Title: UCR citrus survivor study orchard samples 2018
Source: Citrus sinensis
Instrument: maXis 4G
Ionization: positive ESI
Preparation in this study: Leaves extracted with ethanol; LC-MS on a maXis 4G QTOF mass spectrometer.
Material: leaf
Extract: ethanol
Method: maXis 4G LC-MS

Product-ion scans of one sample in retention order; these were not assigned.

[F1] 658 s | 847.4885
peak_list = [
    (205.1205,7),
    (245.1935,8),
    (273.1875,14),
    (291.1936,58),
    (292.1948,13),
    (313.2751,62),
    (314.2791,21),
    (365.2318,62),
    (366.2369,12),
    (591.2475,11),
    (603.4620,100),
    (604.4660,35),
    (621.4633,10),
    (844.4608,10)
]

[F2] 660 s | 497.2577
peak_list = [
    (91.0369,25),
    (123.0408,35),
    (175.1485,22),
    (183.0709,39),
    (225.0400,36),
    (227.0343,44),
    (227.0600,28),
    (279.0934,38),
    (280.0890,23),
    (333.1572,29),
    (335.1512,100),
    (335.2608,74),
    (336.1605,25),
    (337.1453,44)
]

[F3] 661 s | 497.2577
peak_list = [
    (129.0579,23),
    (174.9919,43),
    (189.0066,39),
    (191.0060,27),
    (225.0441,69),
    (265.0874,33),
    (267.0985,30),
    (280.0932,26),
    (333.1581,23),
    (335.1580,100),
    (335.2214,23),
    (335.2591,81),
    (337.1552,65),
    (495.2520,27)
]

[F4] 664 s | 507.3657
peak_list = [
    (221.0863,3),
    (229.0858,13),
    (251.0700,7),
    (251.1283,8),
    (265.0810,5),
    (281.0807,8),
    (299.0891,5),
    (314.2780,4),
    (394.7393,3),
    (463.3642,3),
    (489.3792,4),
    (505.3018,7),
    (505.4095,10),
    (507.3648,100)
]

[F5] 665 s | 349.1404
peak_list = [
    (107.0846,8),
    (152.9947,7),
    (169.0853,10),
    (171.0823,9),
    (196.9892,9),
    (197.0530,9),
    (211.2061,7),
    (217.1287,10),
    (221.1002,8),
    (265.0289,10),
    (267.0325,7),
    (280.1219,8),
    (285.0906,7),
    (349.1438,100)
]

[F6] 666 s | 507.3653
peak_list = [
    (123.0410,3),
    (137.0981,2),
    (195.0972,5),
    (229.0946,5),
    (251.0677,13),
    (251.1230,2),
    (266.0864,2),
    (269.0725,4),
    (281.0786,10),
    (313.2829,2),
    (342.2221,3),
    (478.7427,3),
    (505.3616,3),
    (507.3668,100)
]

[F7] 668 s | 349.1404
peak_list = [
    (135.1006,8),
    (142.0587,8),
    (162.9094,10),
    (179.1436,17),
    (185.0596,8),
    (192.0227,15),
    (201.0229,10),
    (231.0866,10),
    (246.0859,8),
    (293.1389,8),
    (331.2220,8),
    (347.2248,11),
    (347.2690,15),
    (349.1353,100)
]

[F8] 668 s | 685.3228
peak_list = [
    (361.1947,28),
    (409.2027,29),
    (421.2212,21),
    (435.2266,23),
    (525.2811,22),
    (551.2662,39),
    (595.2940,29),
    (611.2986,24),
    (612.2986,23),
    (639.2794,100),
    (640.2908,25),
    (641.3415,80),
    (683.4865,22),
    (685.3315,72)
]

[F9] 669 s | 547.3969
peak_list = [
    (113.0951,3),
    (261.2201,3),
    (273.1854,3),
    (347.2914,3),
    (421.3294,34),
    (422.3358,11),
    (423.3376,4),
    (429.3918,3),
    (501.3102,3),
    (505.3693,3),
    (544.3823,4),
    (545.4111,6),
    (545.4572,5),
    (547.3986,100)
]

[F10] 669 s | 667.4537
peak_list = [
    (243.1646,6),
    (331.1906,14),
    (333.2050,22),
    (335.1816,37),
    (335.2163,18),
    (337.2727,8),
    (345.2510,6),
    (349.1440,11),
    (389.2350,9),
    (390.2388,6),
    (391.2079,18),
    (441.9200,7),
    (665.4317,31),
    (667.4521,100)
]

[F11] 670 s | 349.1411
peak_list = [
    (109.0624,5),
    (109.0971,6),
    (142.9948,6),
    (155.0795,7),
    (179.1503,5),
    (179.9927,7),
    (205.0725,5),
    (233.1088,6),
    (239.0369,6),
    (245.0809,6),
    (259.0969,9),
    (263.1661,6),
    (290.1543,5),
    (349.1451,100)
]

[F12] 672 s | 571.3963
peak_list = [
    (159.1195,2),
    (235.1296,13),
    (236.1358,3),
    (259.1035,3),
    (291.1529,3),
    (291.8500,2),
    (292.1596,3),
    (328.1925,2),
    (335.2563,2),
    (337.2730,4),
    (413.2447,2),
    (568.5659,2),
    (569.2010,2),
    (571.3949,100)
]

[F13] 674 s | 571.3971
peak_list = [
    (97.1008,3),
    (107.0864,3),
    (149.1293,5),
    (199.0501,3),
    (225.0536,3),
    (235.1296,10),
    (240.9443,3),
    (251.0719,3),
    (291.1173,3),
    (338.2807,3),
    (412.2429,3),
    (569.3261,5),
    (569.4502,4),
    (571.3976,100)
]

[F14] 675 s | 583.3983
peak_list = [
    (179.0646,4),
    (189.0518,9),
    (209.0805,5),
    (243.1038,22),
    (244.1033,6),
    (245.1188,36),
    (247.1267,16),
    (253.0780,4),
    (303.1635,7),
    (327.1641,8),
    (581.2787,6),
    (581.3516,7),
    (581.4147,10),
    (583.3983,100)
]

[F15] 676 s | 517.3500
peak_list = [
    (139.1499,1),
    (149.1333,3),
    (167.1414,1),
    (239.2408,4),
    (240.2399,1),
    (259.1909,13),
    (313.2729,11),
    (314.2808,4),
    (457.3306,3),
    (458.3322,1),
    (497.4206,11),
    (498.4233,4),
    (499.4320,2),
    (517.3503,100)
]

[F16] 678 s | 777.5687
peak_list = [
    (133.1025,2),
    (137.0509,2),
    (147.1175,1),
    (175.0975,2),
    (189.0067,2),
    (198.0402,2),
    (259.0964,2),
    (441.1114,1),
    (473.3690,1),
    (498.3601,1),
    (517.3479,2),
    (773.5342,3),
    (775.3907,1),
    (777.5701,100)
]

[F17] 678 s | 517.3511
peak_list = [
    (97.0680,8),
    (115.9691,9),
    (189.0586,17),
    (242.1202,10),
    (259.0951,16),
    (259.1979,14),
    (260.1064,11),
    (297.1346,11),
    (313.2766,26),
    (362.1894,9),
    (375.1067,9),
    (497.4179,20),
    (515.2577,17),
    (517.3546,100)
]

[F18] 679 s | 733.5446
peak_list = [
    (119.0862,2),
    (131.0680,1),
    (177.0821,1),
    (227.1299,1),
    (240.1221,1),
    (304.2636,1),
    (306.2821,2),
    (341.1506,1),
    (447.3004,1),
    (479.3533,1),
    (493.3600,1),
    (731.4363,2),
    (731.5153,2),
    (733.5430,100)
]

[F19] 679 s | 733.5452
peak_list = [
    (137.1310,1),
    (139.1114,1),
    (195.0968,1),
    (259.1061,1),
    (304.2629,3),
    (306.2782,1),
    (325.9995,1),
    (335.2665,2),
    (337.2804,1),
    (471.3423,1),
    (570.5120,1),
    (665.4450,1),
    (669.4865,1),
    (733.5452,100)
]

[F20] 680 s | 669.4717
peak_list = [
    (133.0865,3),
    (333.2020,14),
    (337.2721,6),
    (345.2428,3),
    (349.1418,3),
    (389.2365,5),
    (390.2210,2),
    (436.2327,2),
    (666.3415,5),
    (666.4443,14),
    (667.3221,4),
    (667.4435,7),
    (667.5445,3),
    (669.4709,100)
]

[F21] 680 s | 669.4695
peak_list = [
    (111.1169,2),
    (315.1951,2),
    (333.2028,28),
    (334.2066,4),
    (337.2771,3),
    (345.2366,2),
    (389.2267,8),
    (541.3871,3),
    (583.4029,3),
    (665.4396,2),
    (666.4390,8),
    (667.3242,2),
    (667.4507,6),
    (669.4696,100)
]

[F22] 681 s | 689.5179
peak_list = [
    (89.0576,1),
    (125.0267,1),
    (199.0067,1),
    (265.1444,1),
    (276.0475,1),
    (337.1035,1),
    (349.2058,1),
    (351.2209,1),
    (369.1844,1),
    (378.2137,1),
    (461.3263,1),
    (686.4721,1),
    (687.4715,3),
    (689.5179,100)
]

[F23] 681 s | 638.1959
peak_list = [
    (453.1133,41),
    (455.1081,22),
    (468.1271,22),
    (482.1534,27),
    (520.0966,20),
    (534.1107,23),
    (564.1609,64),
    (565.1627,32),
    (566.1463,29),
    (610.2000,100),
    (611.2015,45),
    (612.1983,66),
    (613.1920,23),
    (638.1967,79)
]

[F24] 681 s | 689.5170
peak_list = [
    (153.0971,1),
    (173.0966,1),
    (179.0697,1),
    (336.1868,1),
    (349.1387,1),
    (361.2050,1),
    (370.0620,1),
    (372.7135,1),
    (417.2984,1),
    (419.3096,1),
    (465.3645,1),
    (687.3455,1),
    (687.4792,4),
    (689.5167,100)
]

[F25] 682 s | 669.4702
peak_list = [
    (227.1272,2),
    (333.2031,5),
    (334.2071,2),
    (335.2187,4),
    (345.2415,3),
    (389.2310,4),
    (390.2359,2),
    (583.3961,2),
    (666.4174,2),
    (666.4669,2),
    (666.5029,1),
    (667.3983,9),
    (667.4559,3),
    (669.4711,100)
]

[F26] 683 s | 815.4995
peak_list = [
    (81.0695,26),
    (133.1021,21),
    (145.0986,16),
    (147.1144,25),
    (259.2069,100),
    (313.2733,45),
    (333.2415,49),
    (431.1865,22),
    (523.3210,21),
    (535.2890,23),
    (559.2573,32),
    (589.4790,90),
    (590.4871,30),
    (811.4899,23)
]

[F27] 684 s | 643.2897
peak_list = [
    (133.0872,2),
    (135.1205,2),
    (281.1422,1),
    (309.1637,1),
    (321.1603,1),
    (335.1859,2),
    (349.1407,2),
    (413.2713,2),
    (519.4109,7),
    (520.3991,1),
    (640.5443,3),
    (641.3777,2),
    (641.5269,2),
    (643.2889,100)
]

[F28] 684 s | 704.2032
peak_list = [
    (95.0870,1),
    (273.0696,1),
    (365.1680,1),
    (573.4824,1),
    (574.4925,2),
    (575.5023,1),
    (576.5246,1),
    (577.5173,1),
    (588.1140,1),
    (589.1341,1),
    (600.1611,1),
    (701.3290,1),
    (702.3657,1),
    (704.2032,100)
]

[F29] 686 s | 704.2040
peak_list = [
    (93.0655,6),
    (321.2502,4),
    (573.7839,5),
    (574.4896,22),
    (575.4966,12),
    (576.5045,6),
    (577.5185,8),
    (647.4717,5),
    (700.5102,4),
    (701.4647,5),
    (701.5439,5),
    (702.3806,4),
    (702.5254,3),
    (704.2018,100)
]

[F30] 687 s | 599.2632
peak_list = [
    (83.0485,1),
    (137.0594,1),
    (164.1065,1),
    (209.0785,1),
    (277.1397,1),
    (295.1814,1),
    (330.1302,1),
    (460.0685,1),
    (480.1707,1),
    (483.1778,1),
    (498.2017,2),
    (571.2349,4),
    (597.4814,1),
    (599.2634,100)
]

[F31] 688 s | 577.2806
peak_list = [
    (405.2084,6),
    (406.2110,9),
    (420.2313,4),
    (421.2390,13),
    (460.2216,5),
    (461.1949,9),
    (473.2026,4),
    (476.2241,7),
    (503.2465,36),
    (504.2440,11),
    (521.2489,5),
    (549.2843,43),
    (550.2920,24),
    (577.2809,100)
]

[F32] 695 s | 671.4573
peak_list = [
    (243.1711,4),
    (335.1866,36),
    (336.1922,6),
    (336.2389,4),
    (337.1961,4),
    (337.2797,6),
    (349.1526,4),
    (389.2346,5),
    (391.2043,6),
    (573.4695,4),
    (667.4476,7),
    (668.4547,5),
    (669.4666,24),
    (671.4507,100)
]

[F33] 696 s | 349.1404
peak_list = [
    (189.0597,12),
    (193.0871,8),
    (211.0193,8),
    (221.1063,8),
    (227.1465,10),
    (227.2109,10),
    (235.0946,9),
    (291.1404,10),
    (296.0987,8),
    (302.8042,7),
    (311.1207,8),
    (347.2151,12),
    (347.2626,9),
    (349.1441,100)
]

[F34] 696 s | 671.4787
peak_list = [
    (123.0404,6),
    (236.1807,6),
    (335.1865,21),
    (335.2176,25),
    (336.1877,12),
    (337.2739,15),
    (338.3421,5),
    (349.1411,15),
    (391.2141,5),
    (391.2465,9),
    (543.4129,5),
    (668.4461,14),
    (669.4741,26),
    (671.4875,100)
]

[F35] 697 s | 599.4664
peak_list = [
    (97.0979,14),
    (109.1016,15),
    (119.0863,14),
    (123.0457,15),
    (133.0996,14),
    (135.1154,16),
    (161.1310,19),
    (187.1482,20),
    (312.3255,12),
    (335.2524,11),
    (345.2378,23),
    (581.4563,14),
    (596.5934,12),
    (599.4745,100)
]

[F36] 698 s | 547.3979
peak_list = [
    (77.0959,2),
    (85.1018,2),
    (105.0685,2),
    (159.1158,4),
    (223.1445,2),
    (235.1287,8),
    (282.3219,2),
    (291.1588,14),
    (291.1909,5),
    (298.3512,2),
    (313.2774,6),
    (545.4104,5),
    (545.4545,7),
    (547.3970,100)
]

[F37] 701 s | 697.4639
peak_list = [
    (135.1163,7),
    (363.2147,21),
    (419.2425,10),
    (469.3689,7),
    (494.1498,9),
    (496.1543,5),
    (573.4871,69),
    (574.4892,22),
    (575.4989,12),
    (622.1992,17),
    (623.2026,4),
    (624.2032,8),
    (695.3495,6),
    (697.4661,100)
]

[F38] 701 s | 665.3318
peak_list = [
    (181.0806,11),
    (331.2036,10),
    (333.2085,11),
    (387.2116,12),
    (403.1911,16),
    (503.2067,12),
    (503.2477,19),
    (549.2862,34),
    (559.2717,70),
    (560.2653,22),
    (587.2747,18),
    (619.2956,27),
    (663.4772,23),
    (665.3337,100)
]

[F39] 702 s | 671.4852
peak_list = [
    (81.0323,5),
    (182.0849,5),
    (263.1256,5),
    (293.1350,5),
    (335.2158,13),
    (335.2542,6),
    (349.1377,8),
    (411.1039,7),
    (549.4897,6),
    (668.4553,32),
    (669.3463,5),
    (669.3906,8),
    (669.4705,25),
    (671.4855,100)
]

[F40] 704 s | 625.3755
peak_list = [
    (119.0864,4),
    (407.2244,8),
    (421.2361,6),
    (497.4155,6),
    (503.2428,5),
    (549.2811,9),
    (550.2910,4),
    (577.2798,5),
    (578.2811,7),
    (596.3210,5),
    (609.4459,4),
    (622.3067,6),
    (623.3293,27),
    (625.3741,100)
]

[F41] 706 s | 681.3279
peak_list = [
    (149.0937,14),
    (265.0809,15),
    (406.2128,17),
    (420.2302,20),
    (503.2445,56),
    (504.2497,32),
    (549.2867,48),
    (552.4968,65),
    (553.5086,24),
    (593.2723,90),
    (594.2859,25),
    (677.5084,14),
    (678.5262,16),
    (681.3309,100)
]

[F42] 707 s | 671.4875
peak_list = [
    (133.1002,4),
    (199.1642,4),
    (239.0918,6),
    (335.2214,5),
    (349.1464,9),
    (368.1701,5),
    (391.2494,6),
    (411.0974,6),
    (430.0888,5),
    (445.3194,5),
    (549.4861,9),
    (669.4136,7),
    (669.4681,7),
    (671.4879,100)
]

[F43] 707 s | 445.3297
peak_list = [
    (95.0834,7),
    (123.0402,6),
    (135.1200,10),
    (148.0670,6),
    (149.0986,8),
    (150.0663,8),
    (178.9874,6),
    (179.0726,36),
    (180.0770,8),
    (427.3534,12),
    (428.3497,8),
    (429.3697,6),
    (443.3562,14),
    (445.3307,100)
]

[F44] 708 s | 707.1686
peak_list = [
    (107.0871,3),
    (285.0035,3),
    (301.0596,3),
    (355.0714,5),
    (356.0766,4),
    (372.0969,4),
    (448.1439,3),
    (577.5156,6),
    (646.4587,3),
    (703.5769,3),
    (704.5751,3),
    (705.3363,5),
    (705.5192,5),
    (707.1696,100)
]

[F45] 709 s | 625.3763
peak_list = [
    (210.0856,3),
    (348.1719,3),
    (395.1982,3),
    (432.2185,3),
    (445.2029,4),
    (462.2320,3),
    (486.9974,3),
    (497.4221,6),
    (609.4504,3),
    (622.3102,14),
    (623.2924,4),
    (623.3529,5),
    (623.4310,4),
    (625.3752,100)
]

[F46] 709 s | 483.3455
peak_list = [
    (142.9941,8),
    (175.1132,6),
    (252.0680,7),
    (253.1096,6),
    (265.1690,8),
    (311.1506,8),
    (365.2737,6),
    (441.3458,9),
    (449.2571,6),
    (458.6644,6),
    (463.4234,6),
    (481.2502,15),
    (481.3602,12),
    (483.3468,100)
]

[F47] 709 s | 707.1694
peak_list = [
    (137.0951,8),
    (149.0979,10),
    (243.1823,8),
    (269.9825,8),
    (281.0482,8),
    (283.0497,9),
    (333.1690,9),
    (336.2607,8),
    (372.1139,8),
    (373.1100,10),
    (381.2050,14),
    (705.4826,10),
    (705.6301,9),
    (707.1716,100)
]

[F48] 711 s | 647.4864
peak_list = [
    (191.0716,10),
    (237.1197,10),
    (260.0989,11),
    (329.1546,11),
    (333.2075,15),
    (335.2196,15),
    (519.4147,10),
    (523.4340,21),
    (524.4658,10),
    (627.4556,19),
    (631.5244,10),
    (645.3275,15),
    (645.4754,100),
    (647.4903,80)
]

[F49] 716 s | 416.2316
peak_list = [
    (91.0526,29),
    (93.0696,31),
    (95.0896,31),
    (151.0779,100),
    (176.9723,22),
    (205.1183,31),
    (240.1131,21),
    (255.1058,29),
    (256.2666,21),
    (256.9966,21),
    (286.1182,47),
    (311.0343,34),
    (332.1468,46),
    (335.1473,22)
]

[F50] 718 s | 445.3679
peak_list = [
    (83.0847,19),
    (97.0981,32),
    (109.0979,20),
    (139.0731,72),
    (165.0540,29),
    (165.0942,49),
    (193.0868,46),
    (196.1704,18),
    (205.1228,19),
    (409.3479,22),
    (417.3743,34),
    (427.3594,22),
    (443.2199,42),
    (445.3708,100)
]

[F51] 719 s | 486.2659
peak_list = [
    (91.0396,36),
    (109.0998,30),
    (229.0887,28),
    (259.0998,36),
    (310.0941,62),
    (323.1042,87),
    (324.1017,32),
    (335.1543,28),
    (337.1464,30),
    (344.1522,31),
    (357.1528,31),
    (358.1447,100),
    (367.1511,29),
    (484.2597,27)
]

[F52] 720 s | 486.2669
peak_list = [
    (97.0295,80),
    (118.9719,49),
    (139.0359,75),
    (170.9689,58),
    (203.9812,48),
    (225.0448,51),
    (255.0864,49),
    (259.0949,94),
    (310.0962,69),
    (313.2758,55),
    (335.1373,49),
    (336.0245,70),
    (358.1454,100),
    (367.1619,49)
]

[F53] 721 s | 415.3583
peak_list = [
    (80.9472,15),
    (85.1028,14),
    (123.0454,32),
    (125.1306,15),
    (149.0955,18),
    (151.0731,100),
    (151.1138,14),
    (152.0753,25),
    (177.0910,50),
    (182.0909,14),
    (208.9967,17),
    (219.1030,15),
    (413.1798,35),
    (415.3597,51)
]

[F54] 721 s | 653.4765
peak_list = [
    (123.0423,6),
    (192.1499,4),
    (282.2809,4),
    (299.2714,3),
    (317.2092,15),
    (337.2767,6),
    (338.2791,3),
    (373.2296,6),
    (374.2496,3),
    (650.4091,4),
    (651.3533,5),
    (651.4479,6),
    (651.4984,6),
    (653.4755,100)
]

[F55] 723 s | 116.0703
peak_list = [
    (92.9480,10),
    (116.0697,100)
]

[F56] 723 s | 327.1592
peak_list = [
    (211.0741,4),
    (212.0782,3),
    (213.0536,4),
    (217.0497,3),
    (239.0700,13),
    (241.0514,5),
    (253.0906,5),
    (259.1052,6),
    (271.0978,16),
    (272.1003,5),
    (285.1130,11),
    (286.1129,3),
    (297.1113,12),
    (327.1611,100)
]

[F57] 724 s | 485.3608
peak_list = [
    (119.0766,3),
    (124.0422,5),
    (222.1238,3),
    (227.0672,3),
    (229.0896,4),
    (235.1313,3),
    (259.0907,4),
    (370.9740,5),
    (395.1674,4),
    (425.3482,5),
    (444.4506,3),
    (483.2587,6),
    (483.3752,8),
    (485.3626,100)
]

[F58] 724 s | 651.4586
peak_list = [
    (93.0713,3),
    (137.0616,6),
    (151.0703,3),
    (161.1313,3),
    (209.0774,3),
    (255.1571,3),
    (277.1890,4),
    (278.1764,3),
    (317.2091,13),
    (373.2418,7),
    (618.4857,4),
    (648.4876,11),
    (649.4958,4),
    (651.4596,100)
]

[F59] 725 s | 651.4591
peak_list = [
    (137.0589,5),
    (243.1702,3),
    (249.1820,4),
    (277.1786,5),
    (317.2080,12),
    (341.3066,9),
    (351.2147,4),
    (351.2627,3),
    (373.2361,10),
    (607.5389,3),
    (647.4821,4),
    (648.4849,9),
    (649.4264,4),
    (651.4604,100)
]

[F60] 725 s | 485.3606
peak_list = [
    (95.0833,13),
    (97.0286,12),
    (228.1162,15),
    (243.0975,14),
    (255.1196,12),
    (259.0931,39),
    (293.9624,15),
    (310.1022,14),
    (352.1744,15),
    (444.4226,35),
    (467.3168,19),
    (482.2300,15),
    (483.2480,20),
    (485.3666,100)
]

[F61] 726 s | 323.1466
peak_list = [
    (155.0848,20),
    (191.0601,10),
    (193.0838,12),
    (211.0737,13),
    (213.0526,15),
    (217.0506,13),
    (239.0713,19),
    (241.0502,43),
    (255.0643,15),
    (271.0951,28),
    (279.1904,12),
    (281.0795,43),
    (297.1178,22),
    (323.1436,100)
]

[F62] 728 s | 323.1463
peak_list = [
    (215.8991,7),
    (241.0491,18),
    (243.0618,8),
    (243.8885,12),
    (255.0628,8),
    (257.1123,9),
    (261.8939,13),
    (271.0936,14),
    (281.0752,32),
    (281.1179,8),
    (297.1096,21),
    (311.1312,9),
    (321.1755,7),
    (323.1473,100)
]

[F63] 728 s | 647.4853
peak_list = [
    (81.0304,7),
    (121.0287,6),
    (169.1275,7),
    (173.1371,6),
    (195.0934,6),
    (255.1234,7),
    (335.2155,22),
    (391.2488,14),
    (392.2476,13),
    (463.0785,6),
    (645.3560,6),
    (645.4676,8),
    (645.5035,10),
    (647.4904,100)
]

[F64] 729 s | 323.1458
peak_list = [
    (115.0549,9),
    (121.0626,9),
    (183.0817,11),
    (211.0729,12),
    (225.0746,8),
    (241.0452,9),
    (261.8962,9),
    (271.0961,15),
    (281.0797,33),
    (285.1175,9),
    (297.1089,18),
    (299.0897,13),
    (321.1661,8),
    (323.1478,100)
]

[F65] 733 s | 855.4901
peak_list = [
    (313.2738,14),
    (317.2146,17),
    (353.2675,12),
    (373.2335,21),
    (579.2764,14),
    (611.4589,44),
    (612.4768,17),
    (629.4736,100),
    (630.4747,28),
    (631.4900,11),
    (837.4816,36),
    (838.4885,24),
    (853.5866,17),
    (855.4883,48)
]

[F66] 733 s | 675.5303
peak_list = [
    (95.0505,5),
    (123.0411,5),
    (335.2175,12),
    (336.2162,6),
    (391.2521,10),
    (414.3020,5),
    (439.2277,6),
    (479.3545,6),
    (552.5106,9),
    (657.5148,11),
    (658.5229,10),
    (672.3256,5),
    (673.5010,46),
    (675.5305,100)
]

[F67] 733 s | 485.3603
peak_list = [
    (151.0731,4),
    (162.0367,5),
    (172.0998,5),
    (223.0928,5),
    (259.0974,7),
    (263.1262,4),
    (297.1139,5),
    (311.1478,5),
    (349.2172,6),
    (441.3359,26),
    (442.3360,19),
    (483.1793,5),
    (483.2609,19),
    (485.3630,100)
]

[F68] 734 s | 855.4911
peak_list = [
    (249.0048,13),
    (317.2057,13),
    (373.2433,16),
    (579.2859,15),
    (611.4622,38),
    (612.4673,27),
    (629.4714,82),
    (630.4773,30),
    (837.4791,65),
    (838.4865,34),
    (839.4806,14),
    (851.5814,15),
    (853.6160,16),
    (855.4876,100)
]

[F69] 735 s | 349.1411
peak_list = [
    (109.1020,5),
    (145.0183,6),
    (148.0860,5),
    (165.0874,5),
    (182.0850,5),
    (195.0610,8),
    (233.0284,5),
    (247.1339,5),
    (249.1024,9),
    (293.1407,10),
    (347.1490,7),
    (347.1821,14),
    (347.2557,11),
    (349.1420,100)
]

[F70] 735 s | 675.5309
peak_list = [
    (81.0686,6),
    (85.0649,6),
    (123.0416,4),
    (221.1108,6),
    (252.0880,4),
    (335.2251,10),
    (349.1465,5),
    (423.2006,4),
    (479.3480,4),
    (551.5178,5),
    (657.5222,18),
    (658.5295,8),
    (673.5079,55),
    (675.5342,100)
]

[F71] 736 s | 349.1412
peak_list = [
    (80.9472,6),
    (135.1184,11),
    (154.0480,6),
    (193.0889,7),
    (197.0776,6),
    (217.1951,5),
    (225.0118,6),
    (239.0369,6),
    (248.1615,6),
    (293.1343,15),
    (311.1262,6),
    (347.1689,6),
    (347.2610,6),
    (349.1432,100)
]

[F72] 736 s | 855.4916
peak_list = [
    (317.2103,32),
    (353.2671,42),
    (373.2401,14),
    (579.2898,13),
    (611.4683,75),
    (612.4770,27),
    (629.4741,100),
    (630.4768,51),
    (837.4806,67),
    (838.4812,40),
    (839.4935,14),
    (851.5710,14),
    (853.5929,34),
    (855.4863,95)
]

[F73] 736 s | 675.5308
peak_list = [
    (123.0449,7),
    (137.0649,6),
    (391.2425,9),
    (392.2578,5),
    (479.3576,18),
    (549.4914,9),
    (615.4573,4),
    (657.5198,8),
    (658.5352,7),
    (659.5331,6),
    (672.5590,5),
    (673.2655,5),
    (673.5078,80),
    (675.5330,100)
]

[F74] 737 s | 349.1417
peak_list = [
    (83.0248,4),
    (96.0926,6),
    (121.0628,5),
    (123.0443,5),
    (181.0823,5),
    (187.0358,4),
    (191.0689,5),
    (193.0872,5),
    (249.1516,5),
    (287.1164,4),
    (304.1763,5),
    (347.1841,9),
    (347.2642,8),
    (349.1429,100)
]

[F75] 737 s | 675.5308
peak_list = [
    (181.0837,4),
    (255.1285,4),
    (335.2194,6),
    (339.2888,4),
    (479.3553,7),
    (549.5099,4),
    (551.5118,4),
    (627.5390,4),
    (657.5181,13),
    (659.5339,6),
    (671.4813,4),
    (673.3466,6),
    (673.5033,58),
    (675.5325,100)
]

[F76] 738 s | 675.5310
peak_list = [
    (131.0883,6),
    (315.1232,6),
    (336.2206,7),
    (349.1421,8),
    (391.2448,10),
    (479.3537,15),
    (653.7938,7),
    (657.5208,11),
    (658.5472,9),
    (672.4767,7),
    (673.3582,8),
    (673.5043,59),
    (673.5872,8),
    (675.5329,100)
]

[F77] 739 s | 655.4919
peak_list = [
    (119.0845,8),
    (120.0857,1),
    (123.0782,1),
    (221.0758,1),
    (319.2243,3),
    (327.1570,1),
    (337.2709,4),
    (359.2672,1),
    (375.2518,2),
    (615.4935,1),
    (653.2659,1),
    (653.3939,1),
    (653.4363,3),
    (655.4919,100)
]

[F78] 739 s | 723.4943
peak_list = [
    (123.0412,19),
    (148.9968,68),
    (573.4833,13),
    (575.5098,12),
    (595.4727,22),
    (597.4825,53),
    (598.4865,15),
    (599.5015,44),
    (601.5054,13),
    (686.4348,14),
    (721.4803,100),
    (721.5491,18),
    (721.6586,15),
    (723.5007,100)
]

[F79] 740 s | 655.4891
peak_list = [
    (95.0869,8),
    (119.0839,37),
    (174.0987,5),
    (179.0673,6),
    (179.1416,9),
    (271.1182,5),
    (286.2266,6),
    (335.2558,6),
    (337.2753,6),
    (379.3011,5),
    (392.1609,6),
    (653.2565,7),
    (653.4420,9),
    (655.4849,100)
]

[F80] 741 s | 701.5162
peak_list = [
    (95.0824,13),
    (183.0449,15),
    (239.2395,14),
    (347.2570,21),
    (421.2893,14),
    (573.4858,57),
    (574.4916,38),
    (575.5035,100),
    (576.5038,53),
    (577.5162,31),
    (680.4942,12),
    (698.5072,22),
    (699.3475,11),
    (699.5148,36)
]

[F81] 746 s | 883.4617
peak_list = [
    (161.1317,2),
    (182.9693,3),
    (198.9635,3),
    (270.9896,8),
    (288.9958,4),
    (323.1964,8),
    (329.0301,10),
    (605.2355,42),
    (606.2367,8),
    (607.2397,3),
    (879.6606,2),
    (880.5931,2),
    (880.6388,2),
    (883.4614,100)
]

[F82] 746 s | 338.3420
peak_list = [
    (109.1030,13),
    (114.0914,17),
    (121.1013,12),
    (135.1152,15),
    (179.1034,10),
    (183.0628,14),
    (193.0850,15),
    (193.2024,12),
    (268.2662,11),
    (269.2592,10),
    (290.8962,12),
    (303.3128,14),
    (321.3196,17),
    (338.3442,100)
]

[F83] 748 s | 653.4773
peak_list = [
    (283.1127,3),
    (313.2769,5),
    (317.2096,18),
    (318.2186,6),
    (373.2368,4),
    (475.2169,4),
    (503.2415,6),
    (504.2441,4),
    (549.2924,3),
    (589.4376,3),
    (605.3092,5),
    (651.3590,11),
    (651.4567,3),
    (653.4769,100)
]

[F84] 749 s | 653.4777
peak_list = [
    (317.2086,20),
    (339.2911,5),
    (373.2312,9),
    (488.2134,4),
    (503.2420,24),
    (504.2476,11),
    (549.2833,18),
    (550.2894,11),
    (577.2794,10),
    (578.2862,5),
    (593.2729,5),
    (605.3051,9),
    (651.3505,28),
    (653.4772,100)
]

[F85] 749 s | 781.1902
peak_list = [
    (90.9765,6),
    (167.0335,6),
    (179.1012,5),
    (225.0493,6),
    (239.1231,5),
    (299.0573,11),
    (371.1069,6),
    (373.0992,6),
    (511.2532,5),
    (655.4606,8),
    (777.5093,9),
    (779.4830,11),
    (779.5560,7),
    (781.1878,100)
]

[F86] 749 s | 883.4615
peak_list = [
    (109.1031,3),
    (195.0720,3),
    (228.9743,4),
    (249.0189,5),
    (270.9866,8),
    (323.2101,6),
    (329.0275,12),
    (574.4811,4),
    (605.2437,34),
    (606.2421,13),
    (607.1912,4),
    (836.0697,4),
    (881.5947,4),
    (883.4634,100)
]

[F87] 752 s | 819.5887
peak_list = [
    (116.0713,4),
    (122.1089,5),
    (209.0811,4),
    (295.1559,3),
    (309.1247,3),
    (553.3900,6),
    (554.3876,5),
    (589.4819,4),
    (591.5128,4),
    (815.5233,13),
    (816.5250,10),
    (817.5158,4),
    (817.5618,4),
    (819.5906,100)
]

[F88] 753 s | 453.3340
peak_list = [
    (81.0721,4),
    (111.1123,3),
    (187.0358,68),
    (188.0361,4),
    (237.1101,3),
    (282.1547,3),
    (451.2031,3),
    (451.2481,3),
    (453.3340,100)
]

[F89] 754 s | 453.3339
peak_list = [
    (187.0370,67),
    (188.0406,7),
    (205.0478,5),
    (453.3340,100)
]

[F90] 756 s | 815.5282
peak_list = [
    (225.1231,11),
    (237.1115,11),
    (309.1591,16),
    (326.1381,11),
    (349.1615,11),
    (365.1991,13),
    (411.2103,11),
    (443.2547,18),
    (535.2913,25),
    (640.4920,11),
    (811.5989,22),
    (813.5408,18),
    (813.6110,26),
    (815.5248,100)
]

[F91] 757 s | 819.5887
peak_list = [
    (220.0385,4),
    (281.1041,4),
    (283.0260,5),
    (291.1305,3),
    (353.1551,4),
    (385.1841,5),
    (399.2067,4),
    (533.4042,3),
    (815.5420,19),
    (816.5454,6),
    (817.4067,5),
    (817.5063,6),
    (817.6002,4),
    (819.5926,100)
]
